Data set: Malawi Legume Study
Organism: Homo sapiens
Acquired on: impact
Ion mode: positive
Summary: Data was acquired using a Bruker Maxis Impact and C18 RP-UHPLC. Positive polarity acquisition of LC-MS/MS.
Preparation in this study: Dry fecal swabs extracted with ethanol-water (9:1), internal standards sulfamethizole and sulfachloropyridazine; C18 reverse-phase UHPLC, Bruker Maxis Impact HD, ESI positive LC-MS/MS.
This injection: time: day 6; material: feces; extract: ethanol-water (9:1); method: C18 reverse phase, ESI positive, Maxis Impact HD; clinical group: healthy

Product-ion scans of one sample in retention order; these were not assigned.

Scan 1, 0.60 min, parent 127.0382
84.959 : 34; 97.031 : 6; 102.968 : 11; 108.044 : 5; 120.978 : 4; 127.038 : 100

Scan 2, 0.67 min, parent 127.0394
81.067 : 6; 82.064 : 5; 84.961 : 51; 86.967 : 6; 102.950 : 5; 102.970 : 12; 114.047 : 6; 115.948 : 4; 116.949 : 4; 127.040 : 100

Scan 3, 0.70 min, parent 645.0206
148.090 : 21; 175.007 : 19; 218.090 : 18; 284.913 : 20; 429.512 : 22; 461.202 : 18; 475.084 : 24; 513.431 : 20; 515.368 : 19; 645.025 : 100

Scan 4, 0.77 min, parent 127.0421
84.961 : 41; 102.970 : 18; 105.022 : 5; 127.039 : 100

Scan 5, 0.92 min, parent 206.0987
118.064 : 9; 143.073 : 11; 144.079 : 7; 146.059 : 47; 159.088 : 7; 188.071 : 100; 189.073 : 11

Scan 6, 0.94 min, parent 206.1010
118.065 : 15; 119.068 : 7; 133.085 : 7; 143.078 : 6; 144.084 : 8; 146.059 : 66; 159.090 : 20; 186.969 : 6; 188.071 : 100; 189.072 : 7

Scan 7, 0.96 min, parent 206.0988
118.065 : 13; 144.079 : 9; 145.081 : 7; 146.060 : 44; 159.092 : 10; 170.062 : 7; 188.070 : 100; 189.075 : 16

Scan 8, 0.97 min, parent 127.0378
84.959 : 46; 97.028 : 5; 102.971 : 6; 108.045 : 7; 112.979 : 6; 127.038 : 100

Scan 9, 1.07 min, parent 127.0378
84.940 : 4; 84.959 : 26; 86.952 : 4; 102.946 : 5; 102.971 : 4; 109.047 : 6; 115.999 : 5; 127.038 : 100

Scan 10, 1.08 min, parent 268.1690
137.059 : 100; 138.058 : 6; 151.077 : 5; 179.070 : 12; 196.020 : 5; 250.095 : 6; 250.143 : 56; 251.144 : 10; 252.147 : 4

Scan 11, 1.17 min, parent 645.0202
203.099 : 22; 318.906 : 24; 414.829 : 23; 419.084 : 21; 491.885 : 25; 492.204 : 23; 495.520 : 21; 502.992 : 23; 562.576 : 31; 645.012 : 100

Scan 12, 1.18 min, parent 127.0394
84.043 : 4; 84.959 : 53; 102.969 : 12; 120.983 : 5; 127.037 : 100

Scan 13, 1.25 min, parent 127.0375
84.042 : 4; 84.959 : 36; 85.962 : 4; 114.021 : 6; 127.039 : 100

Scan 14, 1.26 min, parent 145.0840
115.057 : 67; 117.068 : 46; 119.017 : 56; 122.021 : 100; 125.987 : 42; 127.075 : 42; 135.046 : 62; 145.087 : 56

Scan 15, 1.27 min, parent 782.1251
125.041 : 8; 144.080 : 48; 161.084 : 8; 161.108 : 100; 162.109 : 15; 254.298 : 12; 580.945 : 8; 622.028 : 20; 623.024 : 9; 629.927 : 8

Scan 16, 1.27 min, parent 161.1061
97.022 : 6; 102.968 : 6; 106.027 : 7; 115.981 : 7; 117.063 : 8; 141.959 : 6; 144.082 : 100; 145.084 : 16; 155.060 : 4

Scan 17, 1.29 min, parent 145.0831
110.978 : 58; 119.018 : 86; 121.032 : 39; 122.019 : 100; 124.010 : 33; 128.047 : 33; 128.077 : 49; 140.033 : 64; 143.071 : 92; 145.084 : 99

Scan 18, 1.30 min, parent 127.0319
84.958 : 100; 97.027 : 19; 108.044 : 25; 119.004 : 22; 121.022 : 26

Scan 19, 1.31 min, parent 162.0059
116.965 : 8; 123.042 : 9; 137.054 : 8; 138.028 : 10; 139.984 : 16; 142.027 : 10; 142.041 : 9; 144.080 : 100; 145.083 : 24; 154.022 : 9

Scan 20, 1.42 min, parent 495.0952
165.022 : 10; 191.003 : 20; 209.011 : 14; 227.028 : 16; 245.034 : 46; 245.077 : 11; 361.062 : 100; 362.064 : 32; 362.228 : 10; 433.179 : 10

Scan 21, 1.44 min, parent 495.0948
165.021 : 8; 191.004 : 6; 201.133 : 5; 227.023 : 7; 245.032 : 35; 304.131 : 6; 361.058 : 100; 362.063 : 15; 420.037 : 5; 454.024 : 5

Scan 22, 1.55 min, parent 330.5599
149.059 : 12; 162.056 : 100; 163.059 : 10; 172.009 : 10; 190.048 : 25; 236.034 : 9; 238.039 : 10; 256.048 : 15; 282.031 : 40; 300.038 : 14

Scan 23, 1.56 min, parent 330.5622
149.062 : 44; 162.055 : 100; 206.003 : 13; 208.066 : 18; 220.031 : 25; 236.033 : 13; 241.007 : 12; 246.011 : 12; 264.015 : 35; 282.032 : 56

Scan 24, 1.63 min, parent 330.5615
149.057 : 11; 162.054 : 100; 190.051 : 15; 208.060 : 27; 210.045 : 27; 236.020 : 16; 264.021 : 25; 282.028 : 64; 283.037 : 20; 300.035 : 22

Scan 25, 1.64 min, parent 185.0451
87.044 : 9; 105.935 : 12; 116.973 : 8; 118.944 : 9; 142.017 : 12; 143.036 : 9; 162.031 : 100; 163.002 : 11; 167.085 : 9; 171.036 : 98

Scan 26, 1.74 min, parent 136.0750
105.033 : 20; 125.011 : 10; 136.075 : 100

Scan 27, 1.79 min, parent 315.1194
86.096 : 18; 97.063 : 7; 136.040 : 8; 149.059 : 100; 150.061 : 14; 163.960 : 7; 174.127 : 7; 193.190 : 10; 212.160 : 8; 233.151 : 9

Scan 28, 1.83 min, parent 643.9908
123.053 : 25; 139.088 : 22; 335.191 : 20; 410.865 : 21; 535.501 : 20; 584.603 : 28; 586.130 : 28; 602.020 : 39; 622.022 : 28; 641.011 : 100

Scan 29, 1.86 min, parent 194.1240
86.094 : 48; 102.055 : 67; 107.046 : 42; 108.958 : 52; 121.085 : 63; 135.046 : 100; 140.017 : 85; 152.033 : 100; 153.100 : 63; 157.898 : 40

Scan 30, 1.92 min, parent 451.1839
189.096 : 10; 229.074 : 7; 291.140 : 21; 299.092 : 7; 311.011 : 9; 333.151 : 15; 345.016 : 9; 373.147 : 8; 415.194 : 7; 451.184 : 100
